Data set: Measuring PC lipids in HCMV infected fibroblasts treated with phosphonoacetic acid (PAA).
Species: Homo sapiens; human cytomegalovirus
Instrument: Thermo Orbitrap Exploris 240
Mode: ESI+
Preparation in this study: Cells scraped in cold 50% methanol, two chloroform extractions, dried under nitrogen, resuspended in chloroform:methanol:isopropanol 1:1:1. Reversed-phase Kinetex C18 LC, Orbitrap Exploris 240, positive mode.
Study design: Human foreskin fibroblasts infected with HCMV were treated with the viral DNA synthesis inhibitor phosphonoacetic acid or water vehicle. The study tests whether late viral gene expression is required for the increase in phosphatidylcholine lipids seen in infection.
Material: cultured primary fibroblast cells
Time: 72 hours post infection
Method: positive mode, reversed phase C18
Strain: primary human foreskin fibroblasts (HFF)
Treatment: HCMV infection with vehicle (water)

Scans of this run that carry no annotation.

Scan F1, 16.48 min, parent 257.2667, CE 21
68.9132 | 1
142.9390 | 1
172.9574 | 1
195.0127 | 2
196.0063 | 1
257.2668 | 100

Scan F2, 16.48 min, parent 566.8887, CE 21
158.9640 | 62
281.2957 | 45
282.2791 | 47
282.2991 | 46
283.2827 | 31
299.3057 | 39
300.3089 | 41
309.3269 | 25
310.3094 | 46
310.3297 | 47
311.3140 | 61
327.3367 | 37
328.3408 | 100
352.1852 | 23
362.0282 | 29
430.9135 | 72
442.4896 | 24

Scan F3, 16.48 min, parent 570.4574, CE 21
89.0598 | 39
122.1552 | 18
133.0862 | 27
144.8566 | 16
204.1746 | 19
371.2279 | 37
498.2432 | 19
519.5182 | 19
570.4579 | 100

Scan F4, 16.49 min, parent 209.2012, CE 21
149.0232 | 4
167.0341 | 1
209.2010 | 100

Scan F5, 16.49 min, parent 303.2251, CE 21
88.1121 | 7
102.1277 | 100
280.0037 | 7

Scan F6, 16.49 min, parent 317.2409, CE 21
102.1277 | 100
113.0056 | 8
140.9452 | 8
147.8444 | 7
313.3242 | 7

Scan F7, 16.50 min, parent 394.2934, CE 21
56.0530 | 51
149.0231 | 41
150.0267 | 87
151.0274 | 43
152.0308 | 48
196.1820 | 41
202.0898 | 56
209.1169 | 100
225.1069 | 37

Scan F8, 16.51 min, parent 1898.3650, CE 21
165.3442 | 58
184.7790 | 56
187.6509 | 59
208.1004 | 66
230.8110 | 58
850.4670 | 64
998.5884 | 60
1675.7443 | 67
1805.3087 | 100

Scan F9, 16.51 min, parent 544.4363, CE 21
58.0061 | 42
158.9642 | 54
167.9939 | 58
169.9191 | 48
224.0206 | 71
227.0836 | 100
240.7403 | 45
448.7673 | 57

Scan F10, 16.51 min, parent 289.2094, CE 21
62.0911 | 11
70.9482 | 10
87.9990 | 11
88.1122 | 100
127.0163 | 11
152.9622 | 11

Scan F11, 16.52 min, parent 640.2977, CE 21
83.1136 | 17
102.1276 | 100
103.1311 | 18
300.3129 | 17
352.6571 | 18
365.1436 | 17
457.7125 | 15
505.0731 | 18
553.0909 | 16
566.5671 | 18

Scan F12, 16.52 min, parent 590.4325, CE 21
63.0422 | 36
73.9135 | 35
102.1277 | 100
358.3460 | 42

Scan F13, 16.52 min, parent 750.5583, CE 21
88.1120 | 100
551.3284 | 1
607.3891 | 1
663.4533 | 1
750.5581 | 57

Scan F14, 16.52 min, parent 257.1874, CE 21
61.9202 | 1
162.0511 | 1
195.0127 | 3
196.0054 | 1
257.1873 | 100

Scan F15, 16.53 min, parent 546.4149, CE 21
64.1428 | 51
103.3571 | 51
124.6166 | 60
156.1385 | 92
202.0898 | 100
223.3894 | 61

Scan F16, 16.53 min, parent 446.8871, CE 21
149.0229 | 42
174.9380 | 100
197.0553 | 34
202.0901 | 65
362.3397 | 34

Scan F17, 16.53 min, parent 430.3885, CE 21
60.0809 | 8
64.9774 | 8
98.0868 | 3
154.1466 | 4
158.9640 | 100
187.0922 | 3
195.1711 | 4
265.2787 | 4
360.0289 | 5
430.3892 | 7

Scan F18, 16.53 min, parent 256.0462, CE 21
88.0757 | 9
125.1071 | 11
194.0093 | 67
256.0461 | 100

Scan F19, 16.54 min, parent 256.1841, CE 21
88.0757 | 1
125.1074 | 1
157.0794 | 1
194.0092 | 4
256.1841 | 100

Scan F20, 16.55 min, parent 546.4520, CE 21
134.8681 | 34
156.1384 | 100
245.8924 | 43
460.0966 | 37

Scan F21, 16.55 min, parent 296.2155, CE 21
118.0942 | 1
125.1072 | 22
197.1117 | 1
207.1854 | 44
296.2152 | 100

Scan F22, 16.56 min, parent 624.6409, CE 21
88.1120 | 100
366.7432 | 15
373.4369 | 15
396.8839 | 23
440.1604 | 17
513.2570 | 52
565.3863 | 15

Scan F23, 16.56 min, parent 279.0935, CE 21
57.0699 | 6
71.0856 | 7
149.0232 | 100
167.0339 | 36
279.0931 | 13

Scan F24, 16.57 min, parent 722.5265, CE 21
79.0811 | 2
146.0936 | 2
256.2660 | 3
495.2660 | 14
495.3047 | 3
513.3441 | 3
530.4150 | 3
551.3287 | 22
566.8348 | 2
607.3900 | 29
649.3585 | 3
663.4537 | 31
722.5273 | 100

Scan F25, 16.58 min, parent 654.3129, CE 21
73.0728 | 20
88.1120 | 100
89.1157 | 28
97.1179 | 21
104.8614 | 22
241.0243 | 20
354.0425 | 20
406.4391 | 20

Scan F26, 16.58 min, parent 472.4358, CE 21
52.3677 | 28
57.1246 | 30
61.6031 | 30
78.5209 | 30
80.8407 | 32
90.3635 | 30
97.0012 | 30
97.8046 | 26
98.2813 | 27
102.1278 | 100
144.7931 | 26
201.5348 | 31
227.8770 | 26

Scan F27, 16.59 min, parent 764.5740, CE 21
102.1276 | 100
607.3908 | 1
663.4537 | 1
764.5737 | 38

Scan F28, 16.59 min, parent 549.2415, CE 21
67.9716 | 47
102.1277 | 56
157.0885 | 54
171.9396 | 50
171.9494 | 44
299.2929 | 57
413.2664 | 100
471.6801 | 48
509.3840 | 49

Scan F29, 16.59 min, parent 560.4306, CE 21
77.8778 | 59
88.1123 | 79
158.9638 | 65
170.1539 | 100
313.8229 | 65
366.6846 | 65
405.0347 | 63
490.5485 | 67
504.7633 | 71

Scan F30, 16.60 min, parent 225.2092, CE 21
65.9914 | 6
88.1121 | 20
100.1121 | 81
102.1276 | 100

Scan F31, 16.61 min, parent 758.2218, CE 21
149.0448 | 10
221.0845 | 4
225.0438 | 3
239.0955 | 6
281.0509 | 22
299.0612 | 26
341.0180 | 8
344.9753 | 4
355.0707 | 13
359.0280 | 16
415.0374 | 11
419.9496 | 3
429.0875 | 15
503.1063 | 12
563.3520 | 4
758.2216 | 100

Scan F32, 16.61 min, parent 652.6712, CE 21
88.1121 | 100
166.0390 | 13
229.0132 | 17
271.9192 | 15
272.2666 | 15
371.2255 | 17
541.8745 | 18

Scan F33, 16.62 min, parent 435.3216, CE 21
74.0605 | 24
83.0277 | 22
93.0252 | 25
222.0632 | 22
245.3096 | 22
273.2249 | 23
414.0540 | 28
423.4337 | 25
435.3260 | 100

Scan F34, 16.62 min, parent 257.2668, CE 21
184.2310 | 1
195.0123 | 3
196.0056 | 2
208.1894 | 1
257.2669 | 100

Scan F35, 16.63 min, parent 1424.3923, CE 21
267.0304 | 68
299.8950 | 100
312.3500 | 70
812.1167 | 75
1114.1814 | 82

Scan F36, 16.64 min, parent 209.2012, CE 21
149.0233 | 4
167.0341 | 1
209.2010 | 100

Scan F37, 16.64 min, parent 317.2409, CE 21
56.0214 | 9
60.8953 | 11
72.0299 | 8
98.0811 | 8
102.1278 | 100
139.9908 | 10
150.9049 | 11
188.9064 | 9
230.8326 | 11
239.7926 | 9
297.7377 | 9

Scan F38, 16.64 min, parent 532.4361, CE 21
73.9102 | 23
98.1294 | 23
142.1227 | 100
153.8616 | 24
261.9325 | 28
447.6804 | 26

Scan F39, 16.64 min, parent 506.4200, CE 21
54.0715 | 74
62.0737 | 65
63.0243 | 69
64.0544 | 73
88.1120 | 100
123.1133 | 66
158.1984 | 83
271.1802 | 71
360.9072 | 70
390.0898 | 74
431.8260 | 80

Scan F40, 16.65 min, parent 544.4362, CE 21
135.0810 | 96
153.0240 | 100
167.9931 | 89
283.0823 | 88
377.1607 | 82
381.3033 | 98
440.0294 | 93

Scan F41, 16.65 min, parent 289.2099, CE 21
64.9083 | 10
74.0842 | 10
84.8998 | 11
88.1121 | 100
104.1392 | 11

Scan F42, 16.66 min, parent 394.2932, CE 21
72.9444 | 41
149.0238 | 81
150.0270 | 100
172.9594 | 48
209.1161 | 97
394.2969 | 75

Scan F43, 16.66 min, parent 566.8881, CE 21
64.9774 | 31
93.0621 | 35
95.1058 | 24
118.1565 | 29
150.8963 | 35
158.9641 | 100
281.2954 | 50
282.2787 | 68
282.2987 | 46
299.3056 | 58
300.3085 | 37
309.3260 | 32
310.3099 | 54
310.3305 | 48
311.3140 | 73
327.3365 | 39
328.3407 | 42
336.0000 | 31
478.5212 | 32
545.7158 | 27

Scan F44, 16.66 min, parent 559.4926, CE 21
158.1541 | 44
182.9926 | 43
223.2511 | 41
419.6778 | 42
441.2177 | 36
446.6885 | 43
475.3969 | 74
478.5713 | 44
517.4454 | 100

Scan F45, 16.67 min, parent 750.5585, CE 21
88.1120 | 100
607.3907 | 1
663.4517 | 1
750.5583 | 54

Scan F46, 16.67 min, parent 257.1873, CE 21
194.0094 | 2
195.0126 | 3
257.1875 | 100

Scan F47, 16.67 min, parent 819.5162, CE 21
156.1746 | 100
171.1186 | 65
368.3925 | 73
371.7189 | 69
495.5701 | 62

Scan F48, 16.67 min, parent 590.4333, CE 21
102.1276 | 100
123.1444 | 18
190.8962 | 13
289.1469 | 15
301.9233 | 14
321.7097 | 17
524.6533 | 13
590.4282 | 26

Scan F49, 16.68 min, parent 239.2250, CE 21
102.1277 | 100
179.2119 | 7

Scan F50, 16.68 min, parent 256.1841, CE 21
125.1072 | 1
194.0093 | 4
256.1841 | 100

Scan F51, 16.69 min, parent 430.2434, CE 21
60.0809 | 16
64.9776 | 9
104.0162 | 6
158.9640 | 100
180.2074 | 7
208.9538 | 7
430.2429 | 63

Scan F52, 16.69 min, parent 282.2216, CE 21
246.8305 | 4
251.1891 | 4
282.2216 | 100

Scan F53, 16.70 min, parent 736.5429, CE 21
84.0478 | 3
230.2247 | 3
287.2451 | 3
298.7492 | 3
495.2652 | 8
551.3267 | 9
607.3909 | 16
663.4518 | 13
736.5419 | 100

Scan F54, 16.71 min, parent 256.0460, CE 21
194.0093 | 63
256.0461 | 100

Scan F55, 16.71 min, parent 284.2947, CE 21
88.0756 | 1
284.2946 | 100

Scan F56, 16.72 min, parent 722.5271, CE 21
76.0089 | 2
253.0393 | 3
273.2393 | 3
323.9735 | 3
479.1808 | 3
489.3573 | 3
495.2675 | 12
496.4575 | 3
551.3285 | 26
607.3907 | 28
663.4533 | 29
722.5267 | 100

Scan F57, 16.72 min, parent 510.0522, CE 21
58.4519 | 78
64.4518 | 90
100.0348 | 76
104.1131 | 84
112.4380 | 80
117.7915 | 89
151.7608 | 100
159.5679 | 85
400.6041 | 91
424.0200 | 83

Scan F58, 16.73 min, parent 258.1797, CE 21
69.9364 | 5
72.0313 | 4
196.0049 | 9
201.0114 | 3
258.1790 | 100

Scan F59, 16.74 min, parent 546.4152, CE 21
76.0128 | 28
80.9479 | 36
97.1230 | 27
156.1382 | 100
177.1250 | 26
243.1247 | 28

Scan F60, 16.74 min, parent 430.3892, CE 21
60.0809 | 16
64.9775 | 15
65.8955 | 5
68.0022 | 5
80.9743 | 5
139.1457 | 4
158.9641 | 100
386.0256 | 5
430.3902 | 12
